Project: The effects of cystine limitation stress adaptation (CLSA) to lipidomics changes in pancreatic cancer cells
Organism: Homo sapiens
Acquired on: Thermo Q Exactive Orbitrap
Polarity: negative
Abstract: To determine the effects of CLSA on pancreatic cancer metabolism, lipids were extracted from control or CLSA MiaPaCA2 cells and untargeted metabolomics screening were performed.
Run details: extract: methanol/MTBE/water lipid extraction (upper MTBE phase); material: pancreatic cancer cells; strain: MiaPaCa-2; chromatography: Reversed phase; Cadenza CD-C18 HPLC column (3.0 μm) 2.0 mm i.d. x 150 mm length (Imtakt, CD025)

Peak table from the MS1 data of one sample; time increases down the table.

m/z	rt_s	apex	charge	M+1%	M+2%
696.619	1389	2.8e5	-	-	-
352.854	1389	2.5e5	-	-	-
469.782	1389	2.4e5	-	-	-
347.135	1389	2.3e5	-	-	-
928.593	1389	1.9e5	-	-	-
187.943	1389	1.8e5	-	-	-
343.140	1389	1.6e5	-	-	-
347.172	1389	1.6e5	-	-	-
308.998	1389	1.6e5	-	-	-
233.931	1389	1.4e5	-	-	-
557.836	1389	1.1e5	-	-	-
451.039	1389	1.1e5	-	-	-
673.486	1389	8.7e4	-	-	-
285.207	1389	8.5e4	-	-	-
243.197	1389	7.5e4	-	-	-
591.267	1389	7.1e4	-	-	-
856.614	1392	5.2e5	1	44	-
539.787	1392	2.8e5	-	-	-
498.784	1392	1.7e5	-	-	-
232.932	1392	1.6e5	-	-	-
199.062	1392	1.5e5	-	-	-
217.109	1392	1.4e5	-	-	-
305.161	1392	1.3e5	-	-	-
290.133	1392	1.1e5	-	-	-
954.650	1392	1.1e5	-	-	-
154.975	1392	1.0e5	-	-	-
553.250	1392	9.7e4	-	-	-
349.187	1392	9.6e4	-	-	-
343.177	1392	9.3e4	-	-	-
144.924	1392	9.3e4	-	-	-
339.009	1392	9.0e4	-	-	-
331.177	1392	8.1e4	-	-	-
567.268	1392	6.7e4	-	-	-
807.615	1395	2.7e5	-	-	-
790.662	1395	2.4e5	1	61	-
804.583	1395	2.2e5	1	55	-
303.145	1395	2.0e5	-	-	-
403.162	1395	1.7e5	-	-	-
255.197	1395	1.2e5	-	-	-
185.119	1395	1.1e5	-	-	-
